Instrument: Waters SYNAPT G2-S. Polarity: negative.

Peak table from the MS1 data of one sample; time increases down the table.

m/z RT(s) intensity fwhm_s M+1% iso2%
841.456 689 4.9e2 11 - -
822.512 689 4.6e2 7 - -
888.433 689 4.6e2 10 - -
782.530 689 4.4e2 14 - -
677.433 689 4.3e2 11 - -
502.288 690 1.5e3 9 - -
754.571 690 1.3e3 9 60 -
525.280 690 1.3e3 38 - -
536.369 690 1.3e3 8 - -
806.594 690 1.2e3 20 - -
832.530 690 1.1e3 9 - -
846.512 690 1.1e3 31 - -
795.508 690 1.1e3 11 - -
845.480 690 1.1e3 18 - -
736.521 690 9.7e2 25 - -
795.572 690 9.0e2 18 - -
574.494 690 7.9e2 14 - -
684.594 690 7.6e2 25 - -
787.506 690 7.0e2 13 - -
784.471 690 6.4e2 15 - -
812.496 690 6.1e2 13 - -
830.526 690 6.0e2 7 - -
850.530 690 5.4e2 6 - -
896.500 690 5.2e2 7 - -
744.487 690 4.9e2 11 - -
828.474 690 4.7e2 12 - -
630.378 690 4.4e2 7 - -
780.587 691 3.4e3 7 37 -
779.576 691 2.6e3 7 - -
770.509 691 2.5e3 19 - -
698.511 691 2.3e3 7 52 -
728.557 691 1.6e3 7 49 -
799.585 691 1.5e3 40 - -
584.524 691 1.5e3 11 34 -
700.524 691 1.5e3 9 35 -
786.491 691 1.3e3 8 23 -
638.571 691 1.2e3 11 - -
702.544 691 1.2e3 5 36 -
479.295 691 1.2e3 16 - -
798.532 691 1.2e3 9 - -
480.312 691 1.2e3 7 - -
726.539 691 1.1e3 15 42 -
419.256 691 1.1e3 32 - -
796.517 691 1.1e3 9 - -
628.543 691 1.0e3 6 - -
463.287 691 1.0e3 20 - -
574.498 691 1.0e3 6 - -
474.362 691 8.6e2 6 - -
682.588 691 8.6e2 4 - -
760.527 691 8.1e2 11 - -
309.174 691 7.4e2 4 - -
734.502 691 7.3e2 10 - -
447.288 691 7.3e2 14 - -
831.520 691 7.2e2 11 - -
725.506 691 7.2e2 11 - -
818.562 691 7.1e2 8 - -
700.417 691 7.0e2 10 - -
863.439 691 7.0e2 8 - -
818.530 691 6.9e2 9 - -
706.478 691 6.7e2 8 - -
555.383 691 6.1e2 5 - -
784.521 691 6.1e2 18 - -
578.345 691 5.9e2 16 - -
554.476 691 5.8e2 6 - -
538.519 691 5.5e2 8 - -
823.523 691 5.0e2 7 - -
796.551 691 4.9e2 7 - -
823.548 691 4.9e2 9 - -
702.614 691 4.7e2 13 - -
849.542 691 4.6e2 9 - -
781.513 691 4.6e2 6 - -
422.275 691 4.5e2 10 - -
712.644 691 4.5e2 7 - -
452.278 691 4.2e2 10 - -
490.329 692 3.2e3 6 29 -
809.510 692 5.9e2 17 - -
829.503 692 5.8e2 8 - -
782.502 692 5.5e2 12 - -
854.492 692 4.9e2 9 - -
803.560 694 4.5e2 10 - -
824.441 695 1.6e3 41 - -
505.333 695 7.3e2 11 - -
838.526 695 5.2e2 7 - -
566.254 696 1.4e3 5 30 -
771.574 696 7.5e2 11 - -
820.436 696 5.3e2 17 - -
868.508 697 9.9e2 19 - -
912.570 697 4.8e2 14 - -
807.492 698 5.2e2 13 - -
806.583 699 8.7e2 8 - -
931.523 700 4.6e2 5 - -
869.480 701 9.8e2 8 - -
570.466 701 8.5e2 7 - -
753.564 701 7.9e2 11 - -
479.321 701 4.3e2 17 - -
267.232 702 2.2e3 5 - -
848.547 702 6.1e2 6 - -
872.453 702 5.1e2 14 - -
580.493 703 9.0e2 10 51 -
534.487 703 4.5e2 8 - -
